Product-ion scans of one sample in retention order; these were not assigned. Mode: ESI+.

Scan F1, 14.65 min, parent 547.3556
strong (>30%): 530.5370 529.3793 185.0857 184.0120
medium (5-30%): 528.5665 527.4648 505.4574 502.2516 487.2995 486.3315 463.8764 428.4327 389.6732 381.7396 311.1811 308.2105 305.2577 251.1371 208.0049 186.1111
weak (<5%): 521.0457 388.3989 209.0922 177.0348 149.1629

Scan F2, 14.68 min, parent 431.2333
strong (>30%): 375.1641
medium (5-30%): 320.8811 318.9203

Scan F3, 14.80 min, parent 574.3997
strong (>30%): 529.4245
medium (5-30%): 565.5418 557.2906 556.3671 542.8704 513.3591 487.3044 431.3342 403.1879 389.3070
weak (<5%): 433.1566 410.8302

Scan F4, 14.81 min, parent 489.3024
strong (>30%): 377.1775 376.1747
medium (5-30%): 433.2407 375.1709 321.1151 320.1119
weak (<5%): 432.2372 319.1093

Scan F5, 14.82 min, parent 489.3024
strong (>30%): 433.3344
medium (5-30%): 377.2034 376.2061
weak (<5%): 471.2271 431.0787 429.0948 406.1543 375.3644 218.2524

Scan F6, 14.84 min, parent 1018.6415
strong (>30%): 1018.6442 532.3083 531.3533
medium (5-30%): 1001.3273 1000.6787 983.0139 981.0592 975.8544 971.8517 959.1819 957.3909 937.8766 904.1467 874.1440 871.5170 831.8622 773.7679 713.4908 709.4564 673.4390 571.3169 510.2599 508.3448 493.2746
weak (<5%): 988.2487 570.3234 565.8234 459.2149

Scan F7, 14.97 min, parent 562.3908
strong (>30%): 553.8086 546.9654 545.3303 544.3353 531.3740 487.4146 362.2472
medium (5-30%): 534.4661 519.2703 517.3851 505.3876 488.5129 364.6698 336.0351 327.2220 326.1711 307.2255 294.2473 263.1997 213.1200 184.1264 165.1975 158.9265 158.0485 141.0178
weak (<5%): 532.3082 397.4545

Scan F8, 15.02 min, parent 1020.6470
strong (>30%): 1002.7091 532.3574
medium (5-30%): 1003.9841 1001.7224 990.4628 975.8893 967.4415 963.6998 939.5256 936.5188 933.6134 883.4792 878.7047 833.6093 789.6006 763.9375 759.8815 723.3914 709.4362 704.8434 667.7628 645.6279 636.6299 587.5094 533.2599 518.2380 511.4205 503.2593

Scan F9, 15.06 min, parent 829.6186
strong (>30%): 812.7748 811.6132 801.1405 797.4714 782.4182 770.4089 768.4347 731.5474 709.4681 685.2909 617.3824 575.6130 532.3152 531.3796 477.2796 465.3691 365.2674
medium (5-30%): 773.7383 771.5820 766.7246 661.2955 573.6846 545.1324 514.5762 481.5538 383.2489 184.1837 179.0933

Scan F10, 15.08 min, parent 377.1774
strong (>30%): 377.1776 321.1150 320.1123 265.0519 264.0497
medium (5-30%): 263.0464
weak (<5%): 319.1085

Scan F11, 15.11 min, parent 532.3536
strong (>30%): 487.2966 431.2342 375.1715
medium (5-30%): 532.3542
weak (<5%): 319.1095

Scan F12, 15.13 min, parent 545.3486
strong (>30%): 529.4044
medium (5-30%): 528.3710 491.4428 487.4291 485.3038 316.1407
weak (<5%): 483.1441 448.1430

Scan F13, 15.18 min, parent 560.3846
strong (>30%): 543.2981 542.2504 497.5725 487.3160
medium (5-30%): 541.5053 524.1968 515.1836 502.3824 458.2721 374.2271 370.2687 357.2177 340.3365 267.2647
weak (<5%): 477.0486

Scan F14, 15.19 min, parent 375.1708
strong (>30%): 375.1716 319.1091 263.0465

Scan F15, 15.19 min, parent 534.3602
strong (>30%): 489.3029 433.2403 432.2375 377.1774 376.1747
medium (5-30%): 534.3597 488.2980 375.1703
weak (<5%): 431.2317

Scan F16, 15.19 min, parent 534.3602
strong (>30%): 489.2928
medium (5-30%): 488.3495 433.2320 432.2179

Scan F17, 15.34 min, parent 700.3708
strong (>30%): 655.2908

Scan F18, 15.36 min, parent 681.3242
strong (>30%): 663.5121 195.0158
medium (5-30%): 668.5470 664.5341 644.4630 637.9174 570.2468 567.3374 529.3425 519.2756 511.7279 495.3558 491.4151 485.5838 462.4914 453.3408 413.7708 409.1974 365.4224 341.2442 331.9176 323.3238 311.2581 292.1275 247.2345 219.1852 184.0383
weak (<5%): 400.4103

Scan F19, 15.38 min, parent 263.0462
strong (>30%): 245.2423
medium (5-30%): 245.9410 244.1376 205.1606 182.2368 165.8485 163.0091 155.0084 149.0387 138.8889 127.0161 123.1054 95.0897
weak (<5%): 151.0956 113.0224

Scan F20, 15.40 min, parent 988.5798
strong (>30%): 974.5649 969.8481 948.6306 931.4746 807.4618 745.6941 503.5223
medium (5-30%): 971.2371 888.4797 775.0847 377.2412

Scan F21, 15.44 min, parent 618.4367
strong (>30%): 600.4332 597.0804 366.2607
medium (5-30%): 573.5005 556.6099 531.5656 520.4562 515.6660 446.4457 435.2178 137.1269 132.1255

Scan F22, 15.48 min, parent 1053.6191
strong (>30%): 1035.8738 992.6814
medium (5-30%): 1036.5804 1018.8113 1012.6193 1010.3270 1007.2345 997.3661 990.8103 961.5256 900.4360 863.7795 650.6534 615.6904 614.1093 585.2703 571.4913 567.3560 566.4200 485.1467 426.2737
weak (<5%): 265.1905

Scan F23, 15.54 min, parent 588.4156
strong (>30%): 571.3866 570.3363 543.2403 527.1844 525.3275
medium (5-30%): 572.4964 561.2219 554.1633 553.2613 552.5474 531.0985 530.4222 529.2448 528.3487 526.2100 514.1452 513.4999 507.2977 491.3490 489.2870 488.1671 487.3420 485.2991 483.3486 472.3865 470.3723 447.3665 400.3313

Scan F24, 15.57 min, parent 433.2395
strong (>30%): 98.9842
medium (5-30%): 377.1786 377.0903 244.9970 210.9499 208.9528 147.1167
weak (<5%): 321.1144 321.0289 320.1107 223.0517

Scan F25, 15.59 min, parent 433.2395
strong (>30%): 377.1879 376.2604 322.9879 320.9128
medium (5-30%): 318.9670 210.9052
weak (<5%): 416.2439 415.3613 279.1788 208.8698

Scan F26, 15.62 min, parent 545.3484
strong (>30%): 184.0730 104.1069
medium (5-30%): 545.3414 527.3334 185.0770 105.1103

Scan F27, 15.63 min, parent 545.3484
strong (>30%): 527.3124 526.3336 183.9821
weak (<5%): 485.1670

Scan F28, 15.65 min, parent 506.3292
strong (>30%): 489.1069 488.2795 408.3767
medium (5-30%): 491.3865 464.3878 463.2458 451.3630 447.7316 419.1258 383.2148 311.0802 178.0210
weak (<5%): 461.8554 419.7686 409.3069 241.2676

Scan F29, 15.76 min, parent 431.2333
strong (>30%): 375.1552 320.8599 318.8625
medium (5-30%): 335.1944 208.9003

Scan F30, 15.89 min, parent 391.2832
strong (>30%): 391.2809 373.2175 279.1842 148.9773
medium (5-30%): 389.2640 374.1330 355.2508 349.2131 345.1875 336.0996 335.3485 332.9843 331.3142 330.2074 321.1962 318.1993 317.2346 265.0616 261.1638 253.2461 233.0269 205.0994 197.1137 185.9888 181.0167 113.0612
weak (<5%): 363.3904 195.1136

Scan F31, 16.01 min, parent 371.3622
strong (>30%): 355.0631 326.2638 259.1167
medium (5-30%): 353.2981 328.8789 325.2303 308.2570 295.1664 241.1317 146.9909 128.9891
weak (<5%): 354.1737 298.1761 294.3261 194.9910

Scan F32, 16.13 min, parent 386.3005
strong (>30%): 369.1730 368.1081 341.1754
medium (5-30%): 370.0517 367.3773 344.1936 343.0872 341.9675 340.3187 326.1791 320.2984 300.8065 297.2600 292.2004 286.7647 277.1985 269.1953 261.0218 254.0042 250.0896 230.1761 225.2054 224.0966 214.0074 182.9474 135.0883 128.9933 92.0756

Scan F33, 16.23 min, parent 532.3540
strong (>30%): 431.2344 375.1718
medium (5-30%): 532.3544 487.2971
weak (<5%): 319.1089

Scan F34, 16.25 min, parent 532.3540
strong (>30%): 487.2898
medium (5-30%): 486.5202 431.2093

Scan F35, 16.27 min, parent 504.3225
strong (>30%): 487.3172 486.2973
medium (5-30%): 363.2491 361.2517
weak (<5%): 484.4480 459.2307

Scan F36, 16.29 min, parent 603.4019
strong (>30%): 545.4197
medium (5-30%): 594.4937 585.3912 542.2487 540.3212 529.4617 265.2280
weak (<5%): 586.3323 559.8638 558.5681 527.2803 418.3896

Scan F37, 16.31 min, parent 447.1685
strong (>30%): 391.0538 335.0480
medium (5-30%): 429.2232 279.0040 271.1265 258.9357 241.0782 223.0380 215.1697 176.9352
weak (<5%): 428.2440 391.9698 289.1691 159.0146

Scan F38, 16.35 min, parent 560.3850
strong (>30%): 543.2789 542.2690 515.2534 502.2665 497.4328
medium (5-30%): 551.6267 517.3250 516.0413 499.1809 479.2611 449.8503 425.3461 371.2300
weak (<5%): 538.7448 531.3373 525.4618 521.4366 504.1320 503.1268 500.1863 486.4315 474.9930 452.1156 448.2256 385.2122 320.2237 319.2449 283.1949

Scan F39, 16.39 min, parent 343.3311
strong (>30%): 315.3275 214.1696 213.1678
medium (5-30%): 325.2131 240.2311 172.1642 170.1549 163.0736 118.1501 110.9332 109.1006 101.0245

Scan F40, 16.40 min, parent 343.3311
strong (>30%): 315.2944 298.2717
medium (5-30%): 325.2005 280.2886 243.1664 240.2289 214.2504 213.1649
weak (<5%): 326.2662 284.2958 283.1735 216.9792

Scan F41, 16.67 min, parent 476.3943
strong (>30%): 476.3930 431.2845 413.2827
medium (5-30%): 459.3022
weak (<5%): 458.2034

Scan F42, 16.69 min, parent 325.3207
strong (>30%): 308.2147 307.1979 253.1656
medium (5-30%): 290.2535 289.2646 279.2572 267.0851 265.0131 235.1045
weak (<5%): 283.2776 268.1546 266.1582 261.1004 251.2514 239.1265 237.1788 217.2104 199.1825 194.0695 187.1022 183.0902 137.1030 123.0854

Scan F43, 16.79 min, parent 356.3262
strong (>30%): 287.0070 286.0092 285.0088 128.9534
medium (5-30%): 344.6650 320.2575 297.2413 222.1198 218.8873 217.9416 164.1527 143.8614 138.8931 123.1620 103.8595

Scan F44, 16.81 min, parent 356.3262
strong (>30%): 339.2354 338.1783 320.3075 311.2374 268.0078
medium (5-30%): 340.0725 328.2768 314.1475 312.1935 310.2830 300.3275 297.2141 296.2134 293.2864 285.7476 285.0979 271.8452 271.1205 266.9902 264.2223 263.2087 251.0630 241.0690 239.0843 227.8455 166.0904 128.0391 104.0734

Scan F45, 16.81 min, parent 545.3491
strong (>30%): 356.2859 184.0730
medium (5-30%): 537.6643 377.4526 315.1229 216.2689 185.0771 181.0500 151.0678 122.9973 104.1071 100.1343 90.9580

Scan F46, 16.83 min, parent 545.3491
strong (>30%): 527.3024 500.2829 485.2565 356.3619 355.2445 184.0327
medium (5-30%): 536.6180 529.5400 528.5119 513.5361 511.6725 500.9164 499.5871 487.2339 482.2703 468.3706 464.2448 463.2899 461.3682 435.4846 430.7389 395.7473 384.3553 383.1981 348.9942 250.1600 186.9948 185.0711

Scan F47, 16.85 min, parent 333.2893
strong (>30%): 333.2845
medium (5-30%): 316.2208
weak (<5%): 315.1985 305.3790 297.3098 291.2787 270.2540 250.0466 241.1536 240.2008 206.0576 194.2159 170.1654 128.1055

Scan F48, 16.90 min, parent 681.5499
strong (>30%): 663.1385 623.4725 605.4799 294.2554 282.1724
medium (5-30%): 672.5356 663.8104 637.3921 636.5132 621.4701 570.5024 569.5004 525.4337 519.4194 518.3628 487.3930 467.4359 449.3611 353.2897 352.2613 328.3055 312.2184 278.3425 277.1814 276.2275 259.2015 212.1244 195.0242

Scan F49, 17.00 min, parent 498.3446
strong (>30%): 186.0775 185.0768 184.0732
medium (5-30%): 104.1069

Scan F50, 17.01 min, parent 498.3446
strong (>30%): 480.2957 185.0119 184.0177
medium (5-30%): 186.0266
weak (<5%): 481.1978 478.4426

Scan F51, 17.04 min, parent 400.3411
strong (>30%): 400.3353 341.2307
medium (5-30%): 239.1732 85.0485

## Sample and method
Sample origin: Mus musculus
Mass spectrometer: LTQ Orbitrap Velos
Study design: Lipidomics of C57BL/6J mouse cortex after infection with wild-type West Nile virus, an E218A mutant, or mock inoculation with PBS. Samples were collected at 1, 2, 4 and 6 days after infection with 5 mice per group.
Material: brain cortex
Time: 1 days
Method: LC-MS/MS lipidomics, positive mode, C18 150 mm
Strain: C57BL/6J
Extract: MPLEx chloroform/methanol, lipid phase
Treatment: West Nile virus E218A mutant
Title: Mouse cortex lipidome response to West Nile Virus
